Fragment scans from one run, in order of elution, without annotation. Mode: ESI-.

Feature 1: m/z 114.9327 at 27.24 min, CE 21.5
m/z	68.994	89.926	97.930	99.924	114.933
intensity	76.2	5.1	14.7	41.9	100.0

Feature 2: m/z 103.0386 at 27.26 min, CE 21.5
m/z	57.033	59.049	61.987	69.920	103.038
intensity	100.0	22.7	18.8	7.4	27.3

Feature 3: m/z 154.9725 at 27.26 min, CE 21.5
m/z	58.990	60.986	68.994	112.984
intensity	9.5	25.0	17.4	100.0

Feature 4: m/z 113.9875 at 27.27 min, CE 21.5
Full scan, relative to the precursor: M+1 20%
m/z	59.049	68.994	69.998	113.988
intensity	5.9	100.0	80.4	17.7

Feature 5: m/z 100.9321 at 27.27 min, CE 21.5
m/z	98.010	100.932
intensity	2.4	100.0

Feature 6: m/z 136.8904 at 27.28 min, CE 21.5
m/z	70.012	70.016	93.033	93.044	136.890
intensity	22.2	3.5	7.8	4.4	100.0

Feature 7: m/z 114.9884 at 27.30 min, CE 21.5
m/z	56.025	68.994	71.048	97.930	99.924
intensity	5.5	100.0	6.8	17.8	63.6

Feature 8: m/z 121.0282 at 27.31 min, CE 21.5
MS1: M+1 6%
m/z	50.849	70.638	74.032	97.265	121.028
intensity	2.1	16.1	1.9	2.5	100.0

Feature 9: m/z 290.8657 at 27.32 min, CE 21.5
m/z	70.934	112.984	164.888	258.875
intensity	11.5	5.0	9.5	100.0

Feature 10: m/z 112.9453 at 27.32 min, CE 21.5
m/z	68.994
intensity	100.0

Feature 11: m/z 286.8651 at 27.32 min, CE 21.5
m/z	51.063	83.002	112.045	112.984	172.143	254.875	258.175
intensity	4.3	5.9	4.8	21.9	5.7	100.0	5.2

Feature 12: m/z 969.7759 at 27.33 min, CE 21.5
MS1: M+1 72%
m/z	149.985	172.904	262.714	356.707	379.296	596.377	600.987
intensity	81.4	77.9	100.0	89.5	83.3	80.9	81.9

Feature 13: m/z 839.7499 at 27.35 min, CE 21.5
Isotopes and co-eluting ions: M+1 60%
m/z	240.955	243.724	251.282	274.085	283.921	285.200	356.424	358.000	480.850	590.192	795.754	839.751
intensity	1.8	1.8	1.8	2.1	2.3	2.5	2.0	1.9	2.4	2.1	3.9	100.0

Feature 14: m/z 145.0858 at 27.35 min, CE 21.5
m/z	83.049	99.080	100.932	101.059	115.919	116.919	116.927	145.086
intensity	10.1	5.3	37.0	7.8	100.0	8.5	4.0	7.4

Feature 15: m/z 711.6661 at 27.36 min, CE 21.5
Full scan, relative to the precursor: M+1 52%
m/z	69.878	79.071	79.076	667.674	711.666
intensity	4.0	0.8	5.8	5.1	100.0

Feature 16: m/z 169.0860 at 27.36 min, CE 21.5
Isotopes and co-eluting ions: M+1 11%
m/z	71.049	83.049	125.096	169.086
intensity	7.5	4.9	100.0	33.4

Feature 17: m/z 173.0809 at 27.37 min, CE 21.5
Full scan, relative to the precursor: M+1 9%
m/z	59.012	69.991	69.995	84.898	111.080	129.091	161.111	173.081
intensity	7.2	7.1	44.1	4.3	48.4	5.5	4.6	100.0

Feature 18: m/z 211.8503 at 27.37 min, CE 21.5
m/z	59.079	65.954	71.053	118.923	179.858	180.859	202.814	209.777	211.850
intensity	5.2	4.5	29.0	16.4	100.0	36.0	5.2	5.6	20.2

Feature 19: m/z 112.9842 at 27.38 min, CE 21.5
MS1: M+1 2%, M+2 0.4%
m/z	68.994	112.984
intensity	100.0	10.8

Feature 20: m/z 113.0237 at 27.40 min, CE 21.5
m/z	68.994
intensity	100.0

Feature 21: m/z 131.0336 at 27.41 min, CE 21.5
m/z	85.064	87.043	95.928	113.925	131.034
intensity	51.9	100.0	20.2	54.1	34.9

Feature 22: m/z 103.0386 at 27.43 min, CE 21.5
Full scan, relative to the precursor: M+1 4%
m/z	57.033	59.049	68.994	91.127	103.039
intensity	100.0	21.2	8.2	8.3	20.0

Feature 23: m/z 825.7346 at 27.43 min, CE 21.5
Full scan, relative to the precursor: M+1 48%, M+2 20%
m/z	71.199	71.203	90.780	91.751	148.392	189.556	249.136	292.441	393.491	430.642	523.540	825.734
intensity	3.3	6.6	1.6	5.4	1.6	1.8	1.8	1.9	2.0	1.6	2.1	100.0

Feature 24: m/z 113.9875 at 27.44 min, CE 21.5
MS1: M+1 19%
m/z	68.994	69.998	113.988
intensity	100.0	87.5	16.7

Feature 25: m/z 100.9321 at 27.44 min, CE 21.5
m/z	56.086	100.932
intensity	2.7	100.0

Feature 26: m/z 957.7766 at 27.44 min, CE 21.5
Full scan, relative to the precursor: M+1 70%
m/z	101.127	443.227	816.778
intensity	72.5	100.0	95.7

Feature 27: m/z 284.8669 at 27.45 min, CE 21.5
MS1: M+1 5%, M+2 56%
m/z	70.414	87.605	92.616	112.984	158.889	252.877	273.664
intensity	38.0	4.5	4.3	17.2	5.2	100.0	4.1

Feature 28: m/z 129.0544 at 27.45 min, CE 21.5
m/z	61.987	70.068	85.028
intensity	74.7	40.5	100.0

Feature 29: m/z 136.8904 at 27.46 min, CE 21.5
m/z	93.033	93.044	112.139	132.079	136.890
intensity	11.7	5.3	2.3	2.9	100.0

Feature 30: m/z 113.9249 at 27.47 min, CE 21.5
m/z	59.049	68.994	69.998	113.925
intensity	4.0	100.0	83.7	21.3

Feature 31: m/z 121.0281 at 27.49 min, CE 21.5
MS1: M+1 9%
m/z	53.873	58.528	70.263	70.267	72.890	80.288	85.000	97.265	100.654	121.028
intensity	2.3	2.2	5.2	15.9	2.1	2.3	2.6	2.4	2.5	100.0

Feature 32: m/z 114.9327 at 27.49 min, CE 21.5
m/z	64.917	68.994	97.930	99.924	114.933
intensity	4.1	72.6	10.0	30.4	100.0

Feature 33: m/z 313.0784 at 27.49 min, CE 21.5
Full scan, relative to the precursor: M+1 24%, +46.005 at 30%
m/z	74.904	75.007	76.977	91.021	95.980	178.185	219.277	297.050
intensity	5.0	17.9	5.1	100.0	4.6	5.0	9.3	5.6

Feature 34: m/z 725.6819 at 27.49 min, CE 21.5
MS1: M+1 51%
m/z	51.912	147.163	398.037	681.691	725.682
intensity	2.1	1.8	2.2	2.9	100.0

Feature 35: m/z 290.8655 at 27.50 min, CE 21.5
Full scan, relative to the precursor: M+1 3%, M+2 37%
m/z	70.932	70.936	112.984	164.889	258.876
intensity	10.8	4.5	4.4	9.1	100.0

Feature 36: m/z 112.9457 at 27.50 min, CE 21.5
m/z	68.994
intensity	100.0

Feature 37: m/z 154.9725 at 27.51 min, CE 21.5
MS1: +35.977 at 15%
m/z	58.990	60.986	68.994	112.984
intensity	13.3	28.0	15.5	100.0

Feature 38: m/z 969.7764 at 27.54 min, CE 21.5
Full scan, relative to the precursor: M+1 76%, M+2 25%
m/z	70.891	99.013	141.904	161.109	198.128	321.143	367.360
intensity	100.0	14.5	13.9	14.4	15.3	18.8	22.9

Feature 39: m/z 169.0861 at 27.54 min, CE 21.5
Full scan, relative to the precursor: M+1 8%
m/z	71.049	97.064	125.059	125.096	134.864	169.086
intensity	7.2	4.1	5.8	100.0	4.1	36.8

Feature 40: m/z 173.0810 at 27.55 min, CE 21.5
m/z	75.880	111.080	112.984	129.090	129.878	140.993	173.081
intensity	5.3	65.7	11.9	5.7	18.7	5.3	100.0

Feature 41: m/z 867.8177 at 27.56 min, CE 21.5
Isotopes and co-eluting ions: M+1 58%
m/z	79.073	324.762	729.839	823.814	867.816
intensity	1.6	2.2	1.9	2.5	100.0

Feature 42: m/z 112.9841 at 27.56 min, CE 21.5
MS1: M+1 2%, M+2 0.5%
m/z	68.994	112.984
intensity	100.0	9.3

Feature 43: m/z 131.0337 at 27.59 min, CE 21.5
m/z	85.064	87.044	99.925	113.925	131.033
intensity	27.6	100.0	41.8	71.0	43.0

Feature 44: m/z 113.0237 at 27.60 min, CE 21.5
m/z	68.994
intensity	100.0

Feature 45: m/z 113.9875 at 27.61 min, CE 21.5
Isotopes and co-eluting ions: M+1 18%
m/z	59.049	68.994	69.998	113.987
intensity	5.5	100.0	82.5	13.1

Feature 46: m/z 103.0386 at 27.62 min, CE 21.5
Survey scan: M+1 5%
m/z	57.033	59.049	72.970	103.039
intensity	100.0	28.8	8.7	28.6

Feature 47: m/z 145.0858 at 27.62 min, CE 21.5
m/z	83.049	99.080	100.932	101.059	115.919	116.919	145.085
intensity	12.3	4.9	40.9	12.2	100.0	12.3	8.8

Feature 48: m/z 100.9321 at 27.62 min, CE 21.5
m/z	99.924	100.924	100.932	100.944
intensity	29.5	41.7	100.0	38.3

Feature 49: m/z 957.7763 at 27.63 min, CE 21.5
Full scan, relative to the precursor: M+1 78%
m/z	95.910	106.033	217.921	217.977	367.357	605.217
intensity	66.8	85.8	66.2	57.5	100.0	84.7

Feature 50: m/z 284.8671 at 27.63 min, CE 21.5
m/z	112.984	158.890	252.877	284.866
intensity	20.9	7.6	100.0	5.7

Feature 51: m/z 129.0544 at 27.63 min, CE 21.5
m/z	50.046	61.987	71.052	85.028	96.030	112.956	116.903	129.054
intensity	16.5	19.3	100.0	50.9	17.6	18.5	19.7	24.6

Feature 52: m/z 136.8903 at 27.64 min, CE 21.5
m/z	93.033	93.044	136.890
intensity	10.4	6.5	100.0

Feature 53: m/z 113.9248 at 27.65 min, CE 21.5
m/z	59.049	68.994	69.998	113.925
intensity	4.9	100.0	86.7	25.9

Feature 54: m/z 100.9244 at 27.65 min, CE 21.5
m/z	61.955	73.975	100.924
intensity	3.9	4.7	100.0

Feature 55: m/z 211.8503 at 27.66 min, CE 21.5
m/z	118.923	179.858	180.858	211.849
intensity	28.8	100.0	47.0	18.6

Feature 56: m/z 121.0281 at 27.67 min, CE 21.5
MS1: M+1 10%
m/z	53.912	65.145	70.263	70.267	72.207	82.872	84.584	85.419	89.455	97.268	105.310	121.028
intensity	1.8	2.3	6.4	13.0	2.0	2.2	1.9	2.0	2.4	2.3	2.1	100.0

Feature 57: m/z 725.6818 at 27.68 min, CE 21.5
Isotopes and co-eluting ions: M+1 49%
m/z	73.089	305.805	358.681	390.143	499.297	681.689	725.682
intensity	0.6	0.7	0.6	0.6	0.7	4.2	100.0

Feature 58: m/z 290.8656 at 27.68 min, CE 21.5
m/z	112.984	164.888	258.875
intensity	4.2	11.0	100.0

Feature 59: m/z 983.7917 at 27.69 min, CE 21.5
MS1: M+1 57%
m/z	70.932	70.936	336.814	365.079	381.374	473.408	520.149	534.327	927.067
intensity	100.0	37.2	19.6	18.6	36.1	17.3	17.8	18.9	20.4

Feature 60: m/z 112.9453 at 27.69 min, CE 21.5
m/z	68.994
intensity	100.0

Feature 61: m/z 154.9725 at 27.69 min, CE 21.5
m/z	58.990	60.986	68.994	71.088	112.984
intensity	11.2	27.2	18.4	4.6	100.0

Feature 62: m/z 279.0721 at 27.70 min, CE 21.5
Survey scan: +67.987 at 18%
m/z	71.002	142.928	234.915
intensity	100.0	40.5	26.0

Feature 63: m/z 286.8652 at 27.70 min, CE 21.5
m/z	112.984	131.015	150.852	160.888	254.875
intensity	28.6	5.5	5.2	18.6	100.0

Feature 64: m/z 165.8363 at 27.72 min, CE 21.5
m/z	60.042	71.020	86.991	149.195	165.836
intensity	4.2	22.4	4.6	4.8	100.0

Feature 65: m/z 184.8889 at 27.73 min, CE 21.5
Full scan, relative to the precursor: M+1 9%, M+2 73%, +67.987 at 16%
m/z	138.889	140.898	141.091	156.894	184.889
intensity	6.4	62.3	31.9	100.0	17.7

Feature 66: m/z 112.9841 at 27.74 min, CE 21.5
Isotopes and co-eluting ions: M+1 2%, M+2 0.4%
m/z	68.994	112.984
intensity	100.0	9.8

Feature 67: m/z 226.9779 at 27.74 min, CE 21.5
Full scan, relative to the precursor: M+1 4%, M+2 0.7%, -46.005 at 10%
m/z	68.994	112.984
intensity	7.0	100.0

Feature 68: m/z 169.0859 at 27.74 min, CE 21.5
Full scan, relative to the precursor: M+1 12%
m/z	71.048	101.023	125.059	125.096	169.086
intensity	7.2	4.9	7.7	100.0	34.9

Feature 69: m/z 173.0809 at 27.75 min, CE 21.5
m/z	59.012	61.987	70.971	70.975	75.007	76.958	99.002	111.080	112.984	129.878	145.086	173.081
intensity	5.8	12.7	19.1	11.4	6.0	5.9	5.6	49.5	13.4	15.0	5.4	100.0

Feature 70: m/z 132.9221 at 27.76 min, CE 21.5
m/z	100.932	115.919	132.922
intensity	8.7	100.0	19.5

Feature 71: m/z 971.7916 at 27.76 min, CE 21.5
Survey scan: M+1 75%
m/z	67.999	74.899	308.921	367.358	503.079	506.543
intensity	31.0	26.9	33.5	100.0	33.4	39.0

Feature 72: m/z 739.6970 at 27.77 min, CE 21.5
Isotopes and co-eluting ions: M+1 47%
m/z	127.896	270.055	276.249	356.762	387.460	480.206	695.709	739.697
intensity	1.0	1.2	1.1	1.2	1.2	1.2	4.7	100.0

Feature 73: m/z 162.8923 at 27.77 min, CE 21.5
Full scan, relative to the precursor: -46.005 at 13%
m/z	69.960	96.013	101.923	110.042	118.991	119.049	162.892
intensity	4.0	3.9	4.0	4.2	13.8	4.3	100.0

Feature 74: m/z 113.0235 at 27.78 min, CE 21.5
m/z	68.994
intensity	100.0

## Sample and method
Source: Solanum lycopersicum
Instrument: Thermo Q Exactive Plus Orbitrap
Extract: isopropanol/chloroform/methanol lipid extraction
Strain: Moneymaker
Treatment: hypoxia (48 h waterlogging)
Material: roots
Method: C30 reversed phase, negative mode
Sample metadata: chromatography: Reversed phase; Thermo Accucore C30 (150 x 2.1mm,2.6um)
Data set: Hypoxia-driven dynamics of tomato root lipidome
